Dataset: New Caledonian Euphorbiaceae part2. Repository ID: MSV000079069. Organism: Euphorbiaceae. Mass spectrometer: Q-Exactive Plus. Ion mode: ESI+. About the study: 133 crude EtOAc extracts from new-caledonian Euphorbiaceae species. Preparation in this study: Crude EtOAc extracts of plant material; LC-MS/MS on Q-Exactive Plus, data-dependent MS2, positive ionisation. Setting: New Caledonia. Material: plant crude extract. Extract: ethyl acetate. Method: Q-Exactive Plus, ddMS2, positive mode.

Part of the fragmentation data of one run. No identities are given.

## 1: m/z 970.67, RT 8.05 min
Mass	969.670	970.673
RA	0.99	1.00

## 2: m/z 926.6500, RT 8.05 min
Mass	925.644	926.647
RA	1.00	0.99

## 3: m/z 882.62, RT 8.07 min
Mass	881.618	882.621
RA	1.00	0.93

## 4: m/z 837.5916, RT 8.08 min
Mass	63.987	837.590
RA	0.02	1.00

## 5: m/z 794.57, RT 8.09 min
Mass	96.767	794.567
RA	0.02	1.00

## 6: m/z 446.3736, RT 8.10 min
Mass	57.071	69.071	71.086	81.070	83.086	89.060	95.086	97.101	109.102	123.117	164.083	165.091	166.095	203.107	205.123	428.365	429.367
RA	0.05	0.08	0.04	0.05	0.06	0.04	0.07	0.04	0.06	0.03	0.45	1.00	0.08	0.03	0.14	0.28	0.06

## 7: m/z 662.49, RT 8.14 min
Mass	661.486	662.489
RA	1.00	0.81

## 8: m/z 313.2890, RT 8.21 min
Mass	57.071	69.071	81.070	83.086	95.086	97.102	107.086	109.102	119.086	121.101	123.117	133.101	135.117	147.117	149.133	161.132	163.148	173.133	175.148	189.164	201.164	203.179	215.180	229.195	231.211	243.211	257.226	313.289
RA	0.27	0.41	0.54	0.24	0.77	0.24	0.31	0.62	0.23	0.47	0.41	0.27	0.39	0.29	0.32	0.49	0.37	0.38	0.48	0.39	0.23	0.36	0.29	0.48	0.87	0.30	0.29	1.00

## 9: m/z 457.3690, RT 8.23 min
Mass	64.050	69.071	81.070	95.086	107.086	109.101	111.117	121.101	123.117	133.101	135.117	137.133	151.148	165.091	175.148	177.164	189.163	191.179	193.122	203.179	221.153	243.211	301.216	393.352	411.362	412.366	421.349	439.358
RA	0.14	0.12	0.23	0.43	0.14	0.26	0.13	0.18	0.17	0.13	0.11	0.42	0.11	0.14	0.47	0.14	0.11	0.15	0.11	0.18	0.15	0.46	0.17	0.12	1.00	0.20	0.13	0.38

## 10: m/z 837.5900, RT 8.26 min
Mass	64.080	64.084	81.070	95.086	133.101	687.531	837.587
RA	0.01	0.02	0.01	0.01	0.01	0.01	1.00

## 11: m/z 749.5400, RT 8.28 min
Mass	95.086	107.086	119.086	463.252	464.256	749.534
RA	0.01	0.01	0.01	0.01	0.01	1.00

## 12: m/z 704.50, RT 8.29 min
Mass	89.060	419.225	420.230	704.500
RA	0.01	0.04	0.01	1.00

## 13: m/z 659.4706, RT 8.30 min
Mass	89.060	375.199	376.203	659.471
RA	0.01	0.03	0.01	1.00

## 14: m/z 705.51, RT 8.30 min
Mass	81.071	419.228	420.229	705.509
RA	0.01	0.01	0.01	1.00

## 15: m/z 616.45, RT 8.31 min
Mass	331.172	616.447
RA	0.03	1.00

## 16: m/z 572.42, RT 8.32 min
Mass	287.147	288.151	572.422
RA	0.04	0.01	1.00

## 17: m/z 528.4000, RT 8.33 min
Mass	63.792	243.120	528.395
RA	0.02	0.03	1.00

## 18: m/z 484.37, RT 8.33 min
Mass	63.858	199.094	484.369
RA	0.04	0.01	1.00

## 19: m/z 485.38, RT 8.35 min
Mass	64.013	89.060	485.378
RA	0.04	0.01	1.00

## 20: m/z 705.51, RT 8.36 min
Mass	81.070	95.086	107.086	705.510
RA	0.01	0.01	0.01	1.00

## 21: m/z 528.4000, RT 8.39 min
Mass	81.070	89.060	243.120	528.396
RA	0.01	0.02	0.03	1.00

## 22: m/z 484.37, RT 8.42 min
Mass	57.071	69.070	81.070	89.060	95.086	109.102	135.117	199.094	484.369
RA	0.01	0.01	0.03	0.03	0.02	0.02	0.01	0.01	1.00

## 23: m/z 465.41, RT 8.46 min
Mass	57.071	69.071	71.086	81.071	83.086	89.060	93.070	95.086	105.070	107.086	109.102	119.086	121.102	123.117	133.102	135.117	137.133	139.076	145.101	147.117	149.133	159.117	161.133	163.148	173.133	175.148	187.149	189.165
RA	0.33	0.41	0.29	0.85	0.27	0.22	0.41	1.00	0.27	0.62	0.81	0.37	0.66	0.39	0.42	0.52	0.21	0.32	0.23	0.42	0.37	0.28	0.44	0.27	0.29	0.25	0.28	0.23

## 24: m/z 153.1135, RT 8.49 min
Mass	55.055	56.050	58.066	59.061	68.050	69.045	69.071	70.066	71.061	72.081	83.061	83.086	84.056	85.076	94.065	95.061	97.077	97.101	109.076	110.072	111.080	111.092	112.087	122.072	126.103	135.091	136.087	153.113
RA	0.05	0.03	0.03	0.05	0.09	0.06	0.04	0.16	0.06	0.04	0.04	0.03	0.04	0.19	0.04	0.19	0.05	0.03	0.11	0.25	0.14	0.29	0.62	0.04	0.06	0.04	0.34	1.00

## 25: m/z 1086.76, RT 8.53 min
Mass	1085.755	1086.757
RA	0.87	1.00

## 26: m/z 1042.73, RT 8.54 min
Mass	1041.728	1042.730
RA	0.95	1.00

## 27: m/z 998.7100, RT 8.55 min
Mass	997.701	998.705
RA	0.98	1.00

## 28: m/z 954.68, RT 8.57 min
Mass	953.274	953.675	954.678
RA	0.01	0.98	1.00

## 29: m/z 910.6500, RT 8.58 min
Mass	909.648	910.651
RA	1.00	0.96

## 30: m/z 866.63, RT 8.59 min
Mass	865.623	866.626
RA	0.97	1.00
